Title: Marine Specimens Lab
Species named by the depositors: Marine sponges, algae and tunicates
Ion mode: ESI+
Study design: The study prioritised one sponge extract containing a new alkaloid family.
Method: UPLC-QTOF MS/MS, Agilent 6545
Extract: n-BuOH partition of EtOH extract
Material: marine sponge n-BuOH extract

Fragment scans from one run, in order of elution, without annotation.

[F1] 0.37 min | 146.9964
**Major (over 30%)** 69.016 70.015 71.013 79.059
**Moderate (10 to 30%)** 55.960 55.984 61.042 64.031 70.977 71.964 72.972 74.996 88.029 90.025 104.030
**Minor (up to 10%)** 71.028 106.116 108.080

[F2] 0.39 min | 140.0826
**Major (over 30%)** 54.028 55.034 70.057
**Moderate (10 to 30%)** 53.032 62.945 62.976 67.034 72.071 80.042 108.031
**Minor (up to 10%)** 56.036 69.036 71.059 96.043

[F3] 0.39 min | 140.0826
**Major (over 30%)** 54.028 55.033 56.040 70.058 96.043
**Moderate (10 to 30%)** 57.038 67.024 68.041 79.021 81.040 97.066
**Minor (up to 10%)** 56.962 108.030

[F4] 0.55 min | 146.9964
**Major (over 30%)** 64.045 69.032 79.077 80.104 104.063 106.123
**Moderate (10 to 30%)** 55.980 59.977 66.069 70.033 72.987 77.095 78.096 88.034 89.038 97.043 100.994 104.041

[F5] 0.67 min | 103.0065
**Major (over 30%)** 51.022 77.037
**Moderate (10 to 30%)** 58.064
**Minor (up to 10%)** 60.984 74.012 74.919 78.037 89.038

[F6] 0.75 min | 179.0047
**Major (over 30%)** 85.968 87.967 100.991 102.000
**Moderate (10 to 30%)** 77.042 80.048 102.905 102.947 102.999 103.945 103.996 116.995 121.090
**Minor (up to 10%)** 54.996 77.007 87.983 100.936 120.021

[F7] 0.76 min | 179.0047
**Major (over 30%)** 56.940 85.967
**Moderate (10 to 30%)** 60.041 60.956 70.032 70.981 78.039 84.959 86.968 87.965 87.984 99.956 100.991 101.998 102.939 106.063 110.057 121.090

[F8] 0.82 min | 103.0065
**Major (over 30%)** 51.039 51.067 63.036 74.969 77.091
**Moderate (10 to 30%)** 52.070 58.978 61.032
**Minor (up to 10%)** 87.031

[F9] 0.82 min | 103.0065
**Major (over 30%)** 51.064 52.074 64.043
**Moderate (10 to 30%)** 50.055 55.998

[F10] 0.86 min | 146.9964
**Major (over 30%)** 69.029 70.031 71.029 88.034 90.033 91.952 103.106
**Moderate (10 to 30%)** 51.066 55.083 64.049 65.083 77.088 79.103 90.088 101.044 117.105
**Minor (up to 10%)** 66.094 71.976

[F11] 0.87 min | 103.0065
**Major (over 30%)** 51.023
**Moderate (10 to 30%)** 55.934 58.062 60.986 63.998 77.036
**Minor (up to 10%)** 52.030 74.920 77.094

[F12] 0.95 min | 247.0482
**Major (over 30%)** 69.021 103.007 104.008 119.001
**Moderate (10 to 30%)** 70.020 71.014 87.982 105.002 117.021 129.021 157.995
**Minor (up to 10%)** 51.008 67.052 94.998 102.000 119.062 124.089 136.039

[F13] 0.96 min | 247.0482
**Major (over 30%)** 69.018 103.007
**Moderate (10 to 30%)** 51.007 67.003 87.984 94.997 102.000 104.007 130.020 133.059
**Minor (up to 10%)** 71.016 81.043 100.990 105.004 111.026 119.000 126.037 133.085

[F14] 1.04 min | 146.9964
**Major (over 30%)** 69.030 79.073 88.040
**Moderate (10 to 30%)** 55.984 58.075 61.060 64.046 71.032 88.992 89.036 90.033
**Minor (up to 10%)** 66.088 87.023 115.011

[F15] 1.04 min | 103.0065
**Major (over 30%)** 51.069
**Moderate (10 to 30%)** 64.048 77.088
**Minor (up to 10%)** 53.059

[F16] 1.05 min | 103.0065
**Major (over 30%)** 51.024 53.041 60.989 64.030 77.037
**Moderate (10 to 30%)** 58.062 74.923

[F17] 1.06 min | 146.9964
**Major (over 30%)** 61.055 69.028 104.044 105.108
**Moderate (10 to 30%)** 55.976 64.046 70.029 71.003 79.072 83.028
**Minor (up to 10%)** 89.041 103.017 103.065

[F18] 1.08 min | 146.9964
**Major (over 30%)** 69.029 72.985 88.032
**Moderate (10 to 30%)** 55.978 61.053 67.097 70.027 71.026 77.084 79.070 104.026
**Minor (up to 10%)** 90.031 104.057 122.128

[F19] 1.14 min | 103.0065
**Major (over 30%)** 51.022
**Moderate (10 to 30%)** 50.013 58.064 77.035 78.043
**Minor (up to 10%)** 54.935 59.988 63.998

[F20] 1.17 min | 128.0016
**Major (over 30%)** 50.988 55.936
**Moderate (10 to 30%)** 51.987 58.067 73.011 117.058
**Minor (up to 10%)** 49.998 51.938 59.932 65.980 84.081 85.973 87.930 103.052

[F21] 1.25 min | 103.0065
**Major (over 30%)** 51.023 58.067
**Moderate (10 to 30%)** 50.014 63.998 74.926 90.912
**Minor (up to 10%)** 59.929 62.989

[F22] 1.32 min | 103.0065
**Major (over 30%)** 50.014 51.022 77.037
**Moderate (10 to 30%)** 55.932 56.048 58.065 60.987 63.996 74.919
**Minor (up to 10%)** 67.038 75.015 79.051

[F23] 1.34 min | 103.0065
**Major (over 30%)** 51.021 58.067 58.960 60.987
**Moderate (10 to 30%)** 59.929 60.079 62.989 77.036 78.038 87.904 89.039
**Minor (up to 10%)** 63.025

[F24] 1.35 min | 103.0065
**Major (over 30%)** 51.066
**Moderate (10 to 30%)** 50.056 68.101 74.970 77.088
**Minor (up to 10%)** 52.070 55.980 61.037 75.071 86.011

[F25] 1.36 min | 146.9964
**Major (over 30%)** 58.067 79.055
**Moderate (10 to 30%)** 55.056 59.070 61.012 63.998 68.983 71.973 73.048 78.048 79.024 80.946 87.985 89.985 115.004 118.062
**Minor (up to 10%)** 51.021 69.950

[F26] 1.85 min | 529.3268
**Major (over 30%)** 60.081 74.073 82.066 83.052 86.096 121.101 137.129 163.148 220.099 246.069 246.081 248.093 263.077 264.089 275.075 437.259 470.255 471.263

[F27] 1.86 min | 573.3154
**Major (over 30%)** 69.068 93.031 95.086 121.102 144.099 187.998 191.030 220.096 236.086 245.034 276.043 298.175 359.200 424.233 426.258 443.257 470.247 558.274

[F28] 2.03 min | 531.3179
**Major (over 30%)** 60.042 95.037 119.036 128.031 130.046 188.075 191.126 203.122 253.078 256.065 281.068 516.247
**Moderate (10 to 30%)** 110.022 145.045 176.014 190.030 241.064 282.044

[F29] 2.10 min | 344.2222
**Major (over 30%)** 55.014 69.027 81.026 95.037 109.051 123.989 126.004 151.981 174.984 188.999 192.013
**Moderate (10 to 30%)** 57.031 93.024 121.050 146.009 153.995 173.997 206.021

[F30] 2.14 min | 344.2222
**Major (over 30%)** 55.013 57.997 69.025 104.986 107.034 109.050 117.019 123.990 126.004 150.040 151.982 153.997 174.987 186.980 188.057 188.995 192.008 286.164

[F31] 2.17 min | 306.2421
**Major (over 30%)** 84.035
**Moderate (10 to 30%)** 55.013 71.005
**Minor (up to 10%)** 70.024 76.995 81.025 82.017 85.036 95.037 97.053 99.037 100.030 109.051 112.027 121.052 147.072 150.999 214.975

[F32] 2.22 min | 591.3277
**Major (over 30%)** 60.040 210.022 315.102 358.085 359.092
**Moderate (10 to 30%)** 58.025 59.030 121.049 123.066 128.018 177.108 192.012 220.038 316.104 328.059 360.098 442.210 547.294

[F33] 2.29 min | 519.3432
**Major (over 30%)** 81.025 95.039 109.052 121.053 135.066 149.080 151.020 166.032 184.045 191.125 192.133
**Moderate (10 to 30%)** 60.038 69.026 83.040 84.034 182.063 389.233 416.227

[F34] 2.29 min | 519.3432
**Major (over 30%)** 95.038 107.036 109.051 121.049 135.068 138.042 149.077 191.124
**Moderate (10 to 30%)** 60.039 81.026 83.038 84.005 123.066 126.073 138.003 153.997 184.041 388.232

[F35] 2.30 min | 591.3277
**Major (over 30%)** 315.100 359.092 454.214
**Moderate (10 to 30%)** 60.039 95.037 109.053 128.021 164.017 167.977 191.125 192.009 210.021 233.009 234.022 316.103 358.082 360.094 408.195

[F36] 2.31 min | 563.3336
**Major (over 30%)** 95.039 138.041 184.042 191.126
**Moderate (10 to 30%)** 60.039 82.024 86.051 93.023 109.054 128.019 135.064 149.079 166.033 182.029 192.128 210.026 388.235 416.228

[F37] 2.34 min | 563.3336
**Major (over 30%)** 86.051 184.042 191.124
**Moderate (10 to 30%)** 69.027 95.039 109.052 121.053 133.050 135.068 138.041 156.048 166.034 180.046 182.026 204.010 208.046 218.059 416.232

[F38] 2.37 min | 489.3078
**Major (over 30%)** 68.007 69.028 70.022 71.023 86.013 95.041 111.989 135.066 153.050 154.035 179.033 212.072 256.061 257.070
**Moderate (10 to 30%)** 109.054 149.079 191.126 198.020

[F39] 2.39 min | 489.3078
**Major (over 30%)** 70.021 95.037 109.050 153.048 154.032 191.123 196.029 212.069 213.082 215.130 239.056 256.056 257.068
**Moderate (10 to 30%)** 60.013 67.009 81.025 179.026 198.021

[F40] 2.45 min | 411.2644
**Major (over 30%)** 203.027 241.044 393.203
**Moderate (10 to 30%)** 57.028 69.026 81.025 123.069 204.034 205.042 242.048 243.054 394.211
**Minor (up to 10%)** 215.018 244.069 269.072 270.078 311.118 394.238

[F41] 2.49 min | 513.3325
**Major (over 30%)** 60.040 119.035 192.011 218.025 220.044 264.032 382.190 410.221 426.214 454.214 455.214
**Moderate (10 to 30%)** 80.004 193.016 219.031 221.048 274.087 286.094 411.224

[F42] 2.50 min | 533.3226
**Major (over 30%)** 60.039 95.039 142.069 149.079 186.058 191.125 515.266
**Moderate (10 to 30%)** 58.024 95.001 97.975 135.064 164.018 187.058 192.129 238.020 266.007 267.006 428.200

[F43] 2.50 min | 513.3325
**Major (over 30%)** 192.013 218.026 220.043 264.032 382.188 410.219 454.210 455.214
**Moderate (10 to 30%)** 60.039 95.037 119.036 142.068 219.032 221.048 246.018 286.095 330.080 426.217

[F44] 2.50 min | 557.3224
**Major (over 30%)** 192.011 218.026 220.043 264.033 410.226 454.212
**Moderate (10 to 30%)** 60.039 95.039 119.037 189.109 193.015 221.049 246.024 265.037 330.078 382.186 426.214 455.218

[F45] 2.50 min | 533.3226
**Major (over 30%)** 59.033 60.040 95.038 135.066 142.072 144.016 186.057 191.126
**Moderate (10 to 30%)** 81.022 83.038 98.996 107.037 148.023 188.064 192.132 312.139 326.091 515.266

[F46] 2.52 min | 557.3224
**Major (over 30%)** 192.013 218.029 220.043 264.033 410.219 454.214
**Moderate (10 to 30%)** 55.012 119.036 126.077 128.022 151.978 191.126 202.008 246.018 382.188 411.217 426.217 455.217

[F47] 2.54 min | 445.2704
**Major (over 30%)** 162.996 191.026 209.000
**Moderate (10 to 30%)** 104.987 191.122 210.001 253.023
**Minor (up to 10%)** 69.024 81.022 95.038 151.001 164.011 165.010 190.025 192.027 207.018 235.012 254.026

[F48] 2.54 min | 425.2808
**Major (over 30%)** 407.220 408.221
**Moderate (10 to 30%)** 233.035 234.043
**Minor (up to 10%)** 93.019 123.030 133.045 187.030 217.043 218.046 229.042 235.049 269.070 321.105 377.171 389.208 392.193 409.224

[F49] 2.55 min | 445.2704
**Major (over 30%)** 163.072 191.103 209.079 253.104
**Moderate (10 to 30%)** 70.083 81.079 136.062 191.202 210.081
**Minor (up to 10%)** 81.087 95.108 107.105 109.119 119.106 121.120 164.079 192.111 204.085

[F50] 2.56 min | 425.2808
**Major (over 30%)** 407.221
**Moderate (10 to 30%)** 217.041 233.036 408.224 409.224
**Minor (up to 10%)** 105.018 137.082 202.973 218.048 219.052 229.038 234.046 235.048 256.064 267.089 269.070 308.090 377.171

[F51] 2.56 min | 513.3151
**Major (over 30%)** 74.028
**Moderate (10 to 30%)** 69.025 81.024 95.040 163.982 191.973 219.968 247.030 454.214
**Minor (up to 10%)** 57.005 137.082 192.011 220.006 220.042 246.019 264.032 275.023 316.066

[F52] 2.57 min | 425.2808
**Major (over 30%)** 233.035 407.222 408.226
**Moderate (10 to 30%)** 218.052 234.046
**Minor (up to 10%)** 55.014 119.035 142.997 203.035 217.041 218.997 219.053 229.043 231.020 232.998 337.133 391.186 409.224

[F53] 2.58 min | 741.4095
**Major (over 30%)** 173.963 189.958 364.138
**Moderate (10 to 30%)** 365.141
**Minor (up to 10%)** 161.963 174.964 187.977 190.960 191.960 366.141 366.155 382.149 383.151 383.179

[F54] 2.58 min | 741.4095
**Major (over 30%)** 189.957 364.138
**Moderate (10 to 30%)** 173.963 365.141
**Minor (up to 10%)** 137.998 161.964 163.096 174.962 187.974 190.007 190.959 199.970 359.905 366.141 382.148 383.150 384.144

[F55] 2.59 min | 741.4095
**Major (over 30%)** 173.962 189.957 364.137
**Moderate (10 to 30%)** 190.959 365.141
**Minor (up to 10%)** 93.018 93.949 118.035 162.963 191.962 201.990 205.141 321.094 363.065 366.136 382.146 383.161 505.184

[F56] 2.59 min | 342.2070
**Major (over 30%)** 67.011 69.026 95.037 105.018 107.035 119.034 119.993 123.989 126.005 138.000 147.986 151.984 165.993 190.029 204.005
**Moderate (10 to 30%)** 152.989 162.001 172.021

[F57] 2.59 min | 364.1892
**Major (over 30%)** 69.026 82.017 173.968
**Moderate (10 to 30%)** 55.015 67.009 84.033 95.036 109.013 119.036 125.045 161.958 170.938 173.998 174.965 176.021 222.033 277.042 314.031

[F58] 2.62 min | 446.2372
**Major (over 30%)** 69.026 104.988 119.037 192.011
**Moderate (10 to 30%)** 55.014 86.982 105.992 107.036 109.054 121.052 150.994 159.016 163.982 165.011 206.032 216.124 230.024 300.104

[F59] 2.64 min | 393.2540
**Major (over 30%)** 203.028
**Moderate (10 to 30%)** 204.034
**Minor (up to 10%)** 57.033 66.975 81.024 95.039 109.051 119.035 147.034 175.030 177.046 205.040 217.038 227.045 241.036 245.075 269.074 378.180

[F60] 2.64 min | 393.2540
**Major (over 30%)** 203.027 204.033
**Minor (up to 10%)** 69.026 81.023 86.025 95.039 119.035 122.054 175.032 176.000 193.132 205.044 222.054 241.045 255.051 269.076 270.081 378.171
